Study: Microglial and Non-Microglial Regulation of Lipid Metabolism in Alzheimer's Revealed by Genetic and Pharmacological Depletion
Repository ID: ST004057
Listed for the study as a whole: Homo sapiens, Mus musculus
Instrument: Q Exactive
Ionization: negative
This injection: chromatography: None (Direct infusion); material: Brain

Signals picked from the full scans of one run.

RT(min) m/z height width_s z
3.23 805.471 4.4e4 7 -
3.23 672.878 3.4e4 4 -
3.23 560.958 3.1e4 5 -
3.24 802.955 3.5e4 8 -
3.24 946.578 2.8e4 4 -
3.24 770.932 4.4e4 4 -
3.24 569.129 2.3e4 5 -
3.25 542.372 4.0e4 6 -
3.25 751.581 2.7e4 4 -
3.26 921.925 3.7e4 10 -
3.26 602.461 2.7e4 3 -
3.31 686.950 2.5e4 4 -
3.31 809.561 2.0e4 3 -
3.31 530.372 2.6e4 5 -
3.32 544.369 3.1e4 5 -
3.32 507.321 2.7e4 5 -
3.32 627.528 2.0e4 4 -
3.33 720.856 3.9e4 7 -
3.33 620.942 3.9e4 3 -
3.33 888.931 2.9e4 7 -
3.34 875.924 3.6e4 4 -
3.34 870.943 3.4e4 8 -
3.34 738.957 3.1e4 8 -
3.35 819.571 3.7e4 7 -
3.35 927.932 3.4e4 7 -
3.35 685.587 3.2e4 9 -
3.36 791.596 4.0e4 6 -
3.37 689.482 4.4e4 6 -
3.37 946.577 4.1e4 2 -
3.37 972.830 3.5e4 8 -
3.38 870.617 4.5e4 8 -
3.38 987.916 4.5e4 10 -
3.38 845.606 4.5e4 4 -
3.38 776.477 4.3e4 3 -
3.38 877.669 4.2e4 2 -
3.38 591.399 4.2e4 6 -
3.38 941.801 3.7e4 15 -
3.38 776.495 3.5e4 6 -
3.38 834.945 4.5e4 14 -
3.38 904.513 4.1e4 9 -
3.38 751.426 4.0e4 3 -
3.38 746.408 3.9e4 7 -
3.38 604.476 3.7e4 5 -
3.39 898.505 4.3e4 7 -
3.39 567.443 3.5e4 5 -
3.39 873.593 3.2e4 5 -
3.40 754.548 3.4e4 9 -
3.41 921.612 3.9e4 7 -
3.42 851.609 4.3e4 18 -
3.42 605.470 4.2e4 4 -
3.42 879.496 4.1e4 9 -
3.43 794.946 3.7e4 15 -
3.44 898.485 4.1e4 7 -
3.44 946.577 3.5e4 3 -
3.44 672.877 3.1e4 3 -
3.47 641.525 3.9e4 16 -
3.48 780.408 4.3e4 9 -
3.48 877.669 3.8e4 4 -
3.48 847.502 3.7e4 5 -
3.50 819.571 4.5e4 6 -
3.50 820.638 4.3e4 6 -
3.50 807.569 3.8e4 5 -
3.51 681.500 4.4e4 12 -
3.51 751.425 4.2e4 6 -
3.51 794.504 3.7e4 4 -
3.52 655.504 4.1e4 8 -
3.52 531.302 4.3e4 14 -
3.53 988.839 4.5e4 14 -
3.53 843.590 4.0e4 21 -
3.54 656.572 3.3e4 9 -
3.55 821.466 4.1e4 9 -
3.55 776.495 4.0e4 7 -
3.55 864.612 3.9e4 7 -
3.56 746.556 4.4e4 7 -
3.57 772.581 4.2e4 12 -
3.58 877.528 2.8e4 4 -
3.58 845.606 4.1e4 23 -
3.59 903.601 3.4e4 7 -
3.59 809.562 3.2e4 2 -
3.59 874.604 3.1e4 3 -
3.59 629.373 2.9e4 4 -
3.60 770.566 3.7e4 9 -
3.61 746.408 4.1e4 13 -
3.61 506.322 3.8e4 5 -
3.62 558.403 4.3e4 7 -
3.62 791.596 4.0e4 9 -
3.62 898.485 3.6e4 9 -
3.62 870.618 3.2e4 5 -
3.63 581.431 3.9e4 5 -
3.63 741.500 3.7e4 7 -
3.64 820.539 4.4e4 6 -
3.64 591.399 4.3e4 9 -
3.64 651.472 3.9e4 5 -
3.66 849.593 4.5e4 16 -
3.66 877.528 4.4e4 3 -
3.66 783.528 4.4e4 4 -
3.66 795.593 4.3e4 23 -
3.66 588.953 4.2e4 10 -
3.66 604.948 4.2e4 5 -
3.66 685.550 3.2e4 5 -
